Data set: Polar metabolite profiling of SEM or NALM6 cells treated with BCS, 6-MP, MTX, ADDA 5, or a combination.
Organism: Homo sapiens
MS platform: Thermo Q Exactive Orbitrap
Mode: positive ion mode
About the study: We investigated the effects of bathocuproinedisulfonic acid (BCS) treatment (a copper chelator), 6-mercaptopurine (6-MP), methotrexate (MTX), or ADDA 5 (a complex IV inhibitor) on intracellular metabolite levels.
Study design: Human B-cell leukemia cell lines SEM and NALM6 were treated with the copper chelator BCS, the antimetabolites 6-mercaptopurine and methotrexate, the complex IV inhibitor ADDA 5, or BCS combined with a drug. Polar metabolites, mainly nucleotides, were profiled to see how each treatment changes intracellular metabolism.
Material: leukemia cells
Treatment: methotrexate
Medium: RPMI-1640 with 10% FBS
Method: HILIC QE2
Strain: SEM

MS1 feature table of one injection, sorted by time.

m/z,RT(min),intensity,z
150.027,9.23,2.3e5,-
236.076,9.25,7.6e5,-
85.052,9.25,5.4e5,-
153.030,9.25,4.7e5,-
80.049,9.25,2.6e5,-
170.096,9.25,2.3e5,-
75.031,9.25,2.3e5,-
151.049,9.25,2.0e5,-
89.060,9.25,1.5e5,-
85.041,9.25,1.5e5,-
201.051,9.28,1.4e6,1
219.061,9.28,1.2e6,-
150.128,9.28,2.7e5,-
102.091,9.28,1.5e5,-
228.232,9.28,1.3e5,-
129.066,9.30,8.8e5,-
392.287,9.30,5.8e5,-
433.330,9.30,2.7e5,-
235.634,9.30,2.0e5,-
377.028,9.30,1.7e5,-
663.452,9.30,1.5e5,-
130.057,9.33,1.4e6,-
147.084,9.33,1.2e6,-
232.081,9.33,1.1e6,-
147.067,9.33,7.3e5,-
130.042,9.33,7.0e5,-
130.060,9.33,4.6e5,-
351.055,9.33,1.7e5,-
222.061,9.35,5.5e5,-
103.058,9.35,1.7e5,-
200.184,9.35,1.3e5,-
456.059,9.38,2.8e5,-
136.112,9.38,2.5e5,-
360.149,9.38,2.0e5,-
269.106,9.38,2.0e5,-
391.018,9.38,1.9e5,-
339.071,9.38,1.9e5,-
370.097,9.38,1.4e5,-
375.040,9.40,8.6e5,-
473.119,9.40,4.3e5,-
311.050,9.40,3.8e5,-
567.050,9.40,3.0e5,-
435.019,9.40,2.3e5,-
430.109,9.40,2.0e5,-
219.098,9.40,1.9e5,-
177.066,9.40,1.8e5,-
363.062,9.40,1.8e5,-
129.018,9.42,1.4e6,1
95.013,9.42,1.2e6,-
276.998,9.42,5.3e5,-
551.073,9.42,5.1e5,-
237.006,9.42,4.0e5,-
344.097,9.42,3.2e5,-
255.016,9.42,2.7e5,-
363.114,9.42,2.2e5,-
178.123,9.42,2.0e5,-
517.130,9.42,1.8e5,-
460.054,9.42,1.7e5,-
127.050,9.42,1.6e5,-
204.050,9.42,1.6e5,-
215.066,9.45,1.4e6,-
197.056,9.45,9.1e5,-
361.182,9.45,5.9e5,-
157.061,9.45,5.0e5,-
394.078,9.45,4.3e5,-
368.082,9.45,4.1e5,-
365.082,9.45,4.0e5,-
416.066,9.45,4.0e5,-
429.059,9.45,4.0e5,-
267.061,9.45,3.9e5,-
209.056,9.45,3.4e5,-
492.114,9.45,2.8e5,-
666.131,9.45,2.7e5,-
284.028,9.45,2.5e5,-
189.051,9.45,2.3e5,-
287.087,9.45,2.3e5,-
289.054,9.45,2.1e5,-
144.029,9.45,2.1e5,-
205.034,9.45,2.0e5,-
118.050,9.45,1.9e5,-
139.988,9.45,1.4e5,-
163.071,9.45,1.3e5,-
434.092,9.45,1.3e5,-
88.039,9.47,1.2e6,-
194.066,9.47,1.2e6,-
378.083,9.47,1.1e6,-
74.024,9.47,1.1e6,-
227.066,9.47,1.0e6,-
393.102,9.47,9.7e5,1
493.110,9.47,8.6e5,1
136.060,9.47,8.3e5,-
134.058,9.47,7.2e5,-
158.154,9.47,5.4e5,-
365.105,9.47,5.4e5,-
318.081,9.47,4.3e5,-
136.022,9.47,4.3e5,-
111.008,9.47,3.8e5,-
377.087,9.47,3.7e5,-
447.105,9.47,3.4e5,-
113.023,9.47,3.3e5,-
181.061,9.47,3.0e5,-
264.084,9.47,3.0e5,-
342.102,9.47,2.3e5,-
362.108,9.47,2.2e5,-
472.129,9.47,2.1e5,-
70.029,9.47,2.0e5,-
163.050,9.47,2.0e5,-
273.071,9.47,1.9e5,-
145.061,9.47,1.9e5,-
376.042,9.47,1.9e5,-
375.103,9.47,1.6e5,-
182.045,9.47,1.5e5,-
244.165,9.47,1.5e5,-
414.059,9.47,1.5e5,-
163.112,9.47,1.4e5,-
320.108,9.47,1.4e5,-
373.037,9.47,1.4e5,-
386.118,9.47,1.2e5,-
300.071,9.47,1.2e5,-
232.043,9.50,1.3e6,-
199.021,9.50,1.1e6,-
537.042,9.50,8.8e5,1
291.082,9.50,6.7e5,-
90.055,9.50,6.7e5,-
188.055,9.50,6.4e5,-
351.043,9.50,4.6e5,-
364.123,9.50,4.5e5,-
320.061,9.50,4.3e5,-
155.045,9.50,3.9e5,-
177.087,9.50,3.8e5,-
281.061,9.50,3.7e5,-
218.066,9.50,3.6e5,-
146.980,9.50,3.0e5,-
305.049,9.50,3.0e5,-
323.060,9.50,2.9e5,-
261.060,9.50,2.8e5,-
366.102,9.50,2.5e5,-
235.092,9.50,2.5e5,-
375.091,9.50,2.5e5,-
433.109,9.50,2.5e5,-
213.087,9.50,2.4e5,-
159.029,9.50,2.3e5,-
187.024,9.50,2.2e5,-
170.045,9.50,2.2e5,-
378.102,9.50,2.0e5,-
350.108,9.50,2.0e5,-
396.113,9.50,1.9e5,-
189.087,9.50,1.9e5,-
344.058,9.50,1.8e5,-
743.088,9.50,1.8e5,-
143.034,9.50,1.8e5,-
426.124,9.50,1.7e5,-
342.043,9.50,1.7e5,-
223.092,9.50,1.6e5,-
197.045,9.50,1.6e5,-
149.071,9.50,1.6e5,-
155.034,9.50,1.6e5,-
349.087,9.50,1.5e5,-
274.055,9.50,1.5e5,-
189.196,9.50,1.4e5,-
167.034,9.50,1.3e5,-
210.061,9.52,1.4e6,-
322.076,9.52,1.3e6,1
321.092,9.52,1.3e6,1
382.042,9.52,1.0e6,-
231.061,9.52,1.0e6,-
185.056,9.52,8.5e5,-
190.071,9.52,8.3e5,-
178.071,9.52,7.8e5,-
264.071,9.52,7.5e5,-
239.066,9.52,7.4e5,-
221.077,9.52,7.1e5,-
316.065,9.52,7.1e5,-
86.060,9.52,6.8e5,-
301.053,9.52,6.8e5,-
339.103,9.52,6.8e5,-
303.082,9.52,6.0e5,-
304.065,9.52,5.8e5,-
160.061,9.52,5.6e5,-
324.092,9.52,5.5e5,-
134.045,9.52,4.9e5,-
345.042,9.52,4.9e5,-
214.071,9.52,4.8e5,-
329.048,9.52,4.6e5,-
230.027,9.52,4.5e5,-
164.055,9.52,4.1e5,-
308.097,9.52,4.0e5,-
246.061,9.52,3.7e5,-
296.097,9.52,3.7e5,-
433.093,9.52,3.7e5,-
415.081,9.52,3.4e5,-
176.055,9.52,3.4e5,-
399.012,9.52,3.3e5,-
127.039,9.52,3.1e5,-
101.060,9.52,2.8e5,-
384.090,9.52,2.8e5,-
234.061,9.52,2.7e5,-
312.092,9.52,2.6e5,-
323.108,9.52,2.5e5,-
154.050,9.52,2.4e5,-
272.076,9.52,2.3e5,-
376.086,9.52,2.2e5,-
222.097,9.52,2.1e5,-
348.092,9.52,2.1e5,-
216.050,9.52,2.1e5,-
364.098,9.52,2.0e5,-
244.043,9.52,2.0e5,-
334.075,9.52,2.0e5,-
259.092,9.52,1.9e5,-
230.066,9.52,1.9e5,-
335.108,9.52,1.9e5,-
195.077,9.52,1.8e5,-
308.076,9.52,1.8e5,-
113.035,9.52,1.7e5,-
242.066,9.52,1.7e5,-
270.054,9.52,1.6e5,-
271.092,9.52,1.6e5,-
143.045,9.52,1.6e5,-
338.071,9.52,1.5e5,-
346.113,9.52,1.5e5,-
228.050,9.52,1.5e5,-
421.108,9.52,1.4e5,-
317.097,9.52,1.4e5,-
317.047,9.52,1.4e5,-
243.050,9.52,1.3e5,-
424.108,9.52,1.3e5,-
246.108,9.52,1.2e5,-
172.060,9.55,8.8e5,-
249.072,9.55,6.1e5,-
206.066,9.55,6.0e5,-
87.044,9.55,5.9e5,-
340.087,9.55,5.7e5,-
204.044,9.55,5.4e5,-
213.049,9.55,4.7e5,-
352.087,9.55,3.0e5,-
381.113,9.55,2.9e5,-
265.103,9.55,2.6e5,-
315.082,9.55,2.5e5,-
302.098,9.55,2.4e5,-
200.056,9.55,2.3e5,-
323.119,9.55,1.9e5,-
365.118,9.55,1.9e5,-
261.072,9.55,1.8e5,-
208.082,9.55,1.8e5,-
252.071,9.55,1.8e5,-
298.054,9.55,1.8e5,-
258.054,9.55,1.7e5,-
136.039,9.55,1.6e5,-
390.102,9.55,1.3e5,-
307.113,9.55,1.3e5,-
209.045,9.55,1.3e5,-
391.098,9.57,1.1e6,1
290.098,9.57,6.8e5,-
203.114,9.57,3.0e5,-
274.103,9.57,2.9e5,-
100.076,9.57,2.4e5,-
553.999,9.57,2.1e5,-
286.055,9.57,1.7e5,-
350.119,9.57,1.6e5,-
252.108,9.59,1.5e6,-
355.068,9.59,1.1e6,-
508.110,9.59,9.2e5,-
232.093,9.59,3.8e5,-
377.118,9.59,2.1e5,-
285.070,9.59,1.9e5,-
332.078,9.59,1.6e5,-
107.053,9.59,1.5e5,-
338.119,9.62,7.4e5,-
423.124,9.62,1.6e5,-
538.134,9.64,3.1e5,-
107.065,9.64,2.4e5,-
130.090,9.64,1.7e5,-
445.978,9.64,1.6e5,-
75.031,9.64,1.3e5,-
184.060,9.67,1.3e6,-
136.064,9.67,1.3e6,-
76.039,9.67,8.8e5,-
135.102,9.67,8.0e5,-
85.028,9.67,7.1e5,-
317.082,9.67,4.5e5,-
295.113,9.67,4.2e5,-
89.055,9.67,2.5e5,-
80.049,9.67,2.5e5,-
71.072,9.67,2.0e5,-
96.044,9.69,1.3e6,-
184.089,9.69,8.0e5,-
198.051,9.69,6.4e5,-
420.331,9.69,5.3e5,1
419.315,9.69,4.7e5,-
126.055,9.69,4.6e5,-
222.029,9.69,4.4e5,-
172.153,9.69,4.2e5,-
604.061,9.69,3.7e5,-
131.034,9.72,1.3e6,-
184.138,9.72,7.8e5,-
110.057,9.72,6.8e5,-
119.086,9.72,4.0e5,-
237.108,9.72,3.2e5,-
264.047,9.72,2.9e5,-
216.063,9.74,6.9e5,-
787.123,9.74,2.9e5,-
148.073,9.74,2.6e5,-
115.039,9.74,2.4e5,-
148.012,9.74,2.2e5,-
240.108,9.74,2.0e5,-
97.028,9.74,2.0e5,-
126.003,9.74,1.5e5,-
156.042,9.74,1.5e5,-
100.039,9.74,1.3e5,-
389.121,9.77,1.1e6,-
550.206,9.77,7.6e5,-
166.063,9.77,6.6e5,-
395.161,9.77,3.6e5,-
146.165,9.77,3.3e5,-
179.064,9.77,2.7e5,-
279.159,9.77,2.6e5,-
86.096,9.79,1.2e6,-
263.049,9.79,3.8e5,-
339.107,9.79,2.9e5,-
184.057,9.81,1.0e6,-
427.106,9.81,6.7e5,-
71.073,9.81,5.3e5,-
166.026,9.81,5.0e5,-
80.973,9.81,4.6e5,-
242.126,9.81,4.0e5,-
174.128,9.81,2.9e5,-
298.096,9.84,5.0e5,-
368.082,9.84,3.4e5,-
516.152,9.84,3.0e5,-
460.203,9.84,2.2e5,-
130.159,9.84,2.0e5,-
247.140,9.84,1.8e5,-
187.081,9.86,4.4e5,-
187.126,9.86,3.3e5,-
184.040,9.86,3.1e5,-
88.022,9.86,2.1e5,-
345.105,9.86,1.6e5,-
174.076,9.86,1.5e5,-
351.075,9.89,3.6e5,-
133.079,9.89,2.3e5,-
117.102,9.89,1.8e5,-
139.055,9.91,1.2e6,-
691.137,9.91,9.5e5,1
116.034,9.91,8.7e5,-
710.116,9.91,8.7e5,1
74.024,9.91,4.6e5,-
176.055,9.91,3.3e5,-
197.092,9.91,2.8e5,-
660.147,9.91,2.1e5,-
161.096,9.91,1.8e5,-
72.081,9.91,1.4e5,-
76.458,9.91,1.4e5,-
144.982,9.94,6.1e5,-
437.092,9.94,5.3e5,-
159.076,9.94,2.2e5,-
76.459,9.94,2.2e5,-
350.119,9.94,1.6e5,-
122.071,9.94,1.6e5,-
616.171,9.94,1.4e5,-
177.033,9.94,1.3e5,-
430.038,9.96,2.7e5,-
570.130,9.96,2.3e5,-
309.079,9.96,2.3e5,-
157.061,9.96,2.0e5,-
445.977,9.96,1.6e5,-
115.095,9.96,1.5e5,-
480.079,9.96,1.3e5,-
306.075,9.98,1.4e6,1
272.999,9.98,3.2e5,-
530.055,9.98,2.5e5,-
140.011,9.98,2.5e5,-
543.025,9.98,1.8e5,-
330.065,9.98,1.7e5,-
126.266,9.98,1.4e5,-
239.148,9.98,1.4e5,-
214.071,10.01,7.0e5,-
454.119,10.01,3.6e5,-
981.141,10.01,3.3e5,1
584.145,10.01,3.0e5,-
184.045,10.01,2.9e5,-
336.140,10.01,2.2e5,-
560.078,10.01,2.1e5,-
172.133,10.01,1.7e5,-
401.070,10.01,1.6e5,-
261.071,10.03,8.6e5,-
315.079,10.03,5.3e5,-
398.082,10.03,4.7e5,-
413.065,10.03,4.4e5,-
158.097,10.03,3.8e5,-
431.075,10.03,3.3e5,-
376.026,10.03,3.3e5,-
277.055,10.03,3.0e5,-
72.044,10.03,2.0e5,-
340.988,10.03,1.9e5,-
441.060,10.03,1.6e5,-
173.021,10.06,9.9e5,-
279.082,10.06,4.8e5,-
397.069,10.06,4.8e5,-
162.055,10.06,3.2e5,-
234.097,10.06,1.8e5,-
